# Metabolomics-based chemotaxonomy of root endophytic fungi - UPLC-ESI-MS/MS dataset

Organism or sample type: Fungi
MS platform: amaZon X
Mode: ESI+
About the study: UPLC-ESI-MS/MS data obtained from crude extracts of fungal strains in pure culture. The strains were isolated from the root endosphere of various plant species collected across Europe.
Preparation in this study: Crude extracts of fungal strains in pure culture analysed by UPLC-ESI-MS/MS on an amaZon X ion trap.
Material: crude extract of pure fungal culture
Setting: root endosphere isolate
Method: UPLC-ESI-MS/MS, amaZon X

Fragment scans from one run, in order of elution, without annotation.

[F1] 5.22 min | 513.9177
284.028|999 198.020|144 285.060|143 282.027|101 494.192|58 495.129|50 283.031|32 399.008|28 497.178|26

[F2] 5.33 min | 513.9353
495.206|999 284.034|591 245.108|565 497.216|443 496.180|407 373.127|366 494.191|286 455.139|176 498.241|132 450.011|112 438.070|105 284.930|100 468.210|99 487.001|96 485.141|95 382.047|89 171.056|88 356.061|86

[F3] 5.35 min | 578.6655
559.155|999 561.184|643 560.143|587 517.221|492 432.100|452 515.053|416 279.093|370 514.109|362 502.226|347 504.010|318 515.275|289 531.040|289 516.107|284 543.214|282 562.239|277 522.071|269 321.197|265 561.988|256

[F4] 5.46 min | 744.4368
514.095|999 284.013|290 515.080|260 512.140|132 514.720|75 285.030|47 512.892|29 282.038|24

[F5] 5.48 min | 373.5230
258.063|999 213.107|730 195.108|659 259.077|530 231.152|349 284.022|334 177.074|217 248.978|159 241.017|131 346.928|98 303.854|97 149.119|94 240.052|89 255.303|87 307.229|85 286.965|83 345.743|73 260.044|71

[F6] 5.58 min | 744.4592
514.121|999 515.139|267 284.047|223 512.201|218 513.207|115 285.044|28 282.045|26

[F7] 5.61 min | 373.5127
354.148|999 355.113|617 257.088|567 284.039|526 247.064|366 258.107|320 356.136|303 151.085|300 213.094|287 195.145|202 177.131|198 335.931|186 337.050|180 301.993|171 340.112|161 327.025|156 309.090|152 363.022|148

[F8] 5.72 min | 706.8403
560.339|999 561.314|732 398.349|677 399.355|514 562.334|195 400.387|65 380.239|55 367.298|33 381.357|32 669.072|30 440.427|30 643.320|27

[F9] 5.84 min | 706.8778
560.302|999 561.293|704 398.290|585 399.263|365 687.398|162 562.370|140 476.049|132 400.311|125 656.991|120 283.991|104 430.991|77 662.053|69 667.527|68 606.018|67 548.122|65 574.082|62 688.209|62 586.897|60

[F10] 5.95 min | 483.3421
253.093|999 401.172|414 466.204|360 465.218|343 464.200|338 467.244|250 419.114|114 402.211|108 421.246|102 254.139|95 271.053|87 457.212|77 397.118|73 439.178|70 438.195|66 251.964|65 463.200|65 355.135|64

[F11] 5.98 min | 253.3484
193.078|999 217.147|221 234.145|113 210.125|105 191.041|90 235.038|77 237.142|65 157.206|62 181.834|60 194.222|59 208.178|56 209.044|53 222.743|45 175.061|45 192.240|44 235.228|42 206.048|42 224.103|42

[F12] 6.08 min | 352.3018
126.061|999 334.133|395 316.093|302 182.030|131 335.127|64 127.112|63 136.045|53 317.186|50 288.194|44 306.139|36 333.219|35 164.005|26

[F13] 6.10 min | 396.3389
378.188|999 134.081|720 377.179|694 186.092|433 318.187|422 368.218|319 248.086|310 379.117|299 300.183|274 202.087|239 361.115|228 169.083|195 359.102|150 135.083|144 249.168|142 369.225|140 310.212|132 244.005|129

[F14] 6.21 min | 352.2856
334.091|999 333.143|900 126.089|750 316.140|536 251.012|265 288.101|204 272.134|195 305.049|188 237.116|161 270.081|160 278.086|149 195.077|141 211.130|132 291.052|124 185.105|113 182.009|106 323.129|102 289.090|100

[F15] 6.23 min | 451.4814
333.222|999 309.163|661 334.258|214 310.162|124 315.203|113 291.094|101 433.243|85 351.242|78 434.180|57 405.301|44 432.140|44 435.209|42 409.181|36 226.078|28 408.246|27 311.170|26 422.139|24 423.164|22

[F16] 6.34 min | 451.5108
333.223|999 434.168|734 433.166|625 432.221|589 334.240|562 244.139|546 435.151|460 309.116|458 407.319|249 226.163|181 405.164|148 388.174|140 208.126|126 315.243|121 310.121|121 435.317|116 410.148|115 291.206|113

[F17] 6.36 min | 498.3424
480.170|999 481.185|644 190.066|584 173.033|455 479.285|329 482.175|162 341.111|134 439.176|121 173.969|96 453.117|90 434.966|79 467.158|78 434.058|72 191.120|67 353.185|65 420.140|61 488.148|57 277.105|57

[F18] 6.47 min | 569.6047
284.168|999 551.326|907 495.352|586 286.194|424 378.228|387 552.304|319 496.372|249 285.170|208 344.234|182 210.171|150 268.180|143 250.176|118 440.244|117 533.290|104 553.228|103 477.380|99 422.206|87 270.227|86

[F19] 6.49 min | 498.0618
479.204|999 478.196|547 480.198|458 481.231|420 271.187|114 451.255|112 482.218|105 461.142|100 253.131|97 467.074|83 437.192|74 438.221|73 449.190|69 452.204|65 439.300|61 460.201|61 434.129|60 450.191|60

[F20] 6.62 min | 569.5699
551.243|999 552.263|811 550.274|601 553.234|379 284.203|286 509.223|282 440.205|198 344.233|191 495.353|174 343.137|173 293.193|141 378.285|135 508.330|121 328.182|116 533.061|115 337.158|112 525.172|110 441.303|103

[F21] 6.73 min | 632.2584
614.209|999 613.222|853 615.196|530 444.152|98 443.206|95 616.173|86 586.231|85 587.270|78 585.228|75 571.229|70 612.318|58 440.163|56 442.150|54 570.047|52 351.055|49 597.139|46 487.349|45 568.130|38

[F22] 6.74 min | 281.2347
245.135|999 246.115|175 263.129|117 189.158|115 173.103|92 227.144|74 217.118|56 135.140|54 187.075|46 109.130|39 149.103|34 121.119|31 185.125|28 203.119|25 190.090|24 213.021|23 199.140|23 221.058|21

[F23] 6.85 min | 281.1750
245.129|999 189.161|116 246.120|101 173.139|82 227.136|77 263.097|76 109.119|54 217.179|40 135.112|39 203.140|32 149.150|29 187.168|25 175.153|20 159.123|20

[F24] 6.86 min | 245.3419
189.114|999 227.120|761 173.128|597 149.085|430 217.098|391 171.015|264 175.074|229 121.064|224 147.055|208 199.191|201 159.085|194 187.137|185 161.112|184 190.159|135 157.096|131 143.121|131 145.071|129 203.117|126

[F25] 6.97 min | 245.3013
109.078|999 217.079|671 173.082|575 189.101|531 226.993|405 149.105|360 229.085|330 215.055|328 135.104|303 227.241|299 187.169|286 175.050|264 199.079|257 161.141|255 200.983|253 226.055|211 139.006|202 158.147|202

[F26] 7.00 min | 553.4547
535.192|999 536.253|782 284.180|559 534.300|299 268.188|256 537.240|211 270.203|180 244.138|160 285.233|114 479.275|110 535.489|109 401.144|106 328.216|106 228.180|101 518.354|96 378.201|95 380.236|93 400.224|91

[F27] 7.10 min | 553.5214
284.144|999 535.318|637 536.260|364 270.224|348 479.402|326 378.235|276 396.259|256 268.118|234 534.287|151 328.298|149 537.263|131 424.231|117 271.191|116 158.114|100 380.292|100 379.191|94 310.191|92 210.177|86

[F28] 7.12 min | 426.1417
407.236|999 408.177|512 409.193|445 406.183|405 389.265|225 335.249|213 380.160|212 410.190|123 379.265|113 372.288|87 364.131|83 313.130|83 285.135|83 179.123|78 284.012|76 382.128|71 283.130|69 383.153|68

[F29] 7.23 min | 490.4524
472.257|999 473.247|469 471.221|452 244.119|223 228.147|200 474.241|171 454.284|123 416.224|117 453.176|109 298.144|102 211.142|83 247.133|77 470.822|75 219.198|74 278.146|57 363.113|56 265.132|56 462.259|56

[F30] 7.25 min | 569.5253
551.274|999 552.256|756 550.249|722 553.271|418 284.191|375 509.312|214 331.112|182 382.153|158 286.226|158 332.096|150 532.265|142 285.174|139 268.125|124 534.316|122 524.011|118 495.199|111 344.247|96 559.169|95

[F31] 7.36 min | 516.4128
498.251|999 499.228|369 480.206|168 500.254|114 497.206|86 454.289|73 481.216|73 472.218|64 205.108|64 320.149|63 482.252|56 177.045|46 294.124|46 322.153|36 470.157|35 452.207|35 455.328|32 498.864|32

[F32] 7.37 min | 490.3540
472.255|999 473.291|359 228.164|280 471.255|207 298.187|124 474.144|102 454.228|95 453.178|68 350.106|65 324.235|63 383.225|61 245.094|60 347.182|58 455.231|55 306.242|55 282.217|47 431.264|46 329.212|46

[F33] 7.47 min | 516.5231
498.251|999 499.207|298 480.225|146 472.284|141 389.174|133 500.261|86 470.259|56 473.313|48 481.307|46 322.166|45 294.163|44 320.171|43 454.243|43 390.165|38 177.114|37 497.303|29 499.376|28 471.140|25

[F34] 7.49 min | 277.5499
259.174|999 149.159|798 163.152|771 241.208|737 177.145|404 207.118|331 121.104|280 221.100|273 161.136|252 175.125|247 231.232|223 119.139|198 217.144|190 133.176|187 235.129|186 171.106|181 199.076|173 195.077|168

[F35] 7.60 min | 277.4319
259.201|999 149.132|518 241.173|465 175.125|360 235.173|359 163.110|310 221.197|231 217.141|201 135.147|180 260.141|179 161.178|167 177.077|163 207.100|144 231.194|130 121.098|124 185.142|120 105.059|119 189.105|104

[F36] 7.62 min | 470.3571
452.231|999 453.188|688 454.259|566 451.227|527 352.251|409 436.203|140 435.278|139 300.133|135 428.208|131 426.187|120 342.083|111 209.087|102 335.194|100 434.210|97 250.195|95 444.275|94 327.202|88 278.179|88

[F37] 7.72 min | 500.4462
482.219|999 483.206|324 464.248|110 481.191|93 484.297|89 465.199|77 438.197|53 349.089|41 483.354|35 291.990|34 389.210|29 456.291|28 385.192|25 278.219|25 306.169|24 331.131|24 438.405|22 350.105|21

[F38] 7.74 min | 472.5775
453.224|999 455.266|952 456.172|847 454.250|768 282.200|674 253.092|655 400.219|448 278.177|355 437.336|270 444.261|230 436.231|192 425.211|186 332.158|177 412.260|144 315.137|139 435.354|132 337.207|118 280.125|108

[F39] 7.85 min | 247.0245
219.139|999 177.083|972 149.152|808 173.040|567 151.127|432 109.069|421 147.110|407 175.073|385 201.159|383 205.081|373 229.151|341 191.045|325 159.120|268 139.079|254 121.116|240 133.087|238 119.092|238 217.098|216

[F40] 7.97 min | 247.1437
149.130|999 219.140|674 177.073|496 217.133|438 173.050|389 191.121|329 189.143|300 151.118|298 205.122|263 229.162|259 227.144|225 175.139|192 163.045|161 159.098|153 135.143|153 203.148|148 195.067|143 131.104|127

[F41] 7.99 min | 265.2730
247.140|999 246.136|433 248.183|142 173.064|79 229.156|76 151.112|55 219.129|53 149.091|52 135.155|52 113.142|49 205.120|42 193.069|34 177.102|34 218.156|32 251.116|29 175.160|28 201.131|26 114.038|26

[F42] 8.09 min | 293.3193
275.187|999 151.125|633 177.144|511 257.185|367 247.219|363 155.158|289 229.151|245 159.112|238 251.193|158 179.110|143 137.130|138 165.114|107 187.116|104 161.066|102 119.131|87 276.203|86 173.097|74 237.113|71

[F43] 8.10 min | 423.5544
405.269|999 387.185|815 407.291|805 404.251|629 369.098|355 406.161|351 265.148|290 325.087|282 388.251|249 395.247|243 174.138|229 285.110|188 245.060|187 239.054|166 363.123|161 225.109|157 339.206|155 248.101|145

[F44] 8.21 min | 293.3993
275.145|999 177.142|286 248.046|247 155.181|225 274.147|213 247.159|207 229.107|186 251.200|163 237.071|128 201.030|123 191.154|121 159.103|113 263.934|106 149.058|95 276.155|94 161.091|93 173.204|91 257.136|83

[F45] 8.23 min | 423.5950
405.271|999 359.237|507 406.211|466 404.193|350 407.218|322 382.025|206 337.118|202 387.218|191 360.204|141 364.105|127 365.133|127 419.992|117 247.082|111 353.153|94 295.142|93 255.274|88 215.074|80 265.188|80

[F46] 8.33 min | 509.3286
491.178|999 492.153|579 283.058|469 249.041|372 493.239|345 353.046|284 490.185|253 265.064|210 345.059|195 474.162|150 281.025|135 463.277|133 438.129|132 449.209|127 489.133|111 447.071|109 284.137|91 462.320|88

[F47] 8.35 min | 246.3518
219.120|999 177.099|941 151.087|601 173.037|579 189.170|508 149.102|503 217.148|436 203.142|416 229.147|369 227.133|286 187.100|261 205.110|252 121.101|250 133.097|219 123.058|213 201.125|212 195.063|203 159.127|182

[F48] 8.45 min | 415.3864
119.128|999 295.025|418 133.100|249 397.145|199 277.064|181 120.153|121 127.056|73 279.096|66 117.138|63 258.973|60 246.973|53 296.075|42 151.086|40 134.055|40 398.167|38 115.116|29 278.109|24

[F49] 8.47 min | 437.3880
303.058|999 407.133|183 304.025|138 418.054|74 367.082|53 368.115|52 377.082|50 408.143|41 288.166|38 420.253|33 259.115|31 418.191|30 242.971|27 231.119|25 402.257|22 241.241|22 356.088|20

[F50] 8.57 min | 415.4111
119.133|999 295.048|327 397.127|203 127.096|137 120.093|127 133.088|125 277.074|112 247.039|99 398.170|56 279.101|56 296.074|35 117.105|35 115.140|32 259.046|29 151.113|27 145.057|25

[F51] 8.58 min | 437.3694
303.073|999 420.220|428 304.066|128 421.224|115 407.156|111 417.256|77 418.183|69 419.167|62 305.021|51 408.324|51 243.141|49 435.223|42 374.241|36 259.076|34 384.678|33 375.263|29 408.119|27 403.246|25

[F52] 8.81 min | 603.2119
584.267|999 585.235|937 313.089|664 583.325|631 586.218|587 567.289|290 470.085|233 557.196|185 558.263|183 366.130|165 586.416|165 601.373|162 555.999|150 355.123|149 453.211|145 587.180|144 585.511|139 425.229|139

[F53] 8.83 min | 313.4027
295.185|999 277.197|431 171.067|223 296.163|211 189.096|124 294.183|100 278.215|53 153.083|53 296.324|42 194.957|39 241.114|39 172.119|38 175.113|29 195.177|29 156.065|29 154.037|28 249.167|28 260.165|27

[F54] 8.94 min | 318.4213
300.314|999 282.273|592 301.223|218 299.154|181 219.075|149 273.935|108 272.041|107 309.772|101 265.228|84 191.157|84 283.263|76 281.116|76 290.131|65 106.143|64 227.911|58 231.897|56 244.070|52 286.053|46

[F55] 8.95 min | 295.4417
277.171|999 249.182|473 193.135|169 278.122|97 137.088|82 250.191|74 179.147|59 231.162|42 259.175|39 119.114|29 194.126|28 140.966|21

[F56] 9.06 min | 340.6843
155.128|999 186.211|555 156.129|154 200.231|132 187.202|57 321.238|52 322.209|50 191.044|34 297.068|28 275.707|28 281.154|26 219.149|26 154.135|25 201.114|24 213.080|24 313.091|23

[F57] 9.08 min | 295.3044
277.196|999 263.169|232 279.109|183 249.222|172 259.185|148 278.233|126 276.108|122 279.302|119 261.215|102 207.105|89 193.108|88 275.154|88 133.015|76 243.260|76 141.088|69 181.129|57 137.023|54 161.151|48

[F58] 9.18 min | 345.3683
313.127|999 301.143|291 314.150|195 259.075|184 264.111|139 295.126|97 327.124|97 302.130|46 186.165|40 269.151|34 296.123|26 232.038|23 187.137|20

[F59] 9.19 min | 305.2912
235.078|999 205.092|977 127.129|903 223.069|511 273.110|302 177.079|209 203.074|152 206.113|139 287.106|74 245.115|69 220.990|62 277.137|62 159.108|61 135.078|56 187.115|55 274.208|47 224.159|39 149.113|36

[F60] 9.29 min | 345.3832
313.097|999 301.122|398 259.063|273 295.108|231 264.070|161 314.117|122 327.119|113 187.231|70 329.127|62 302.184|62 269.012|62 325.955|49 232.099|47 199.020|44 229.147|37 269.181|36 328.221|36 296.371|34
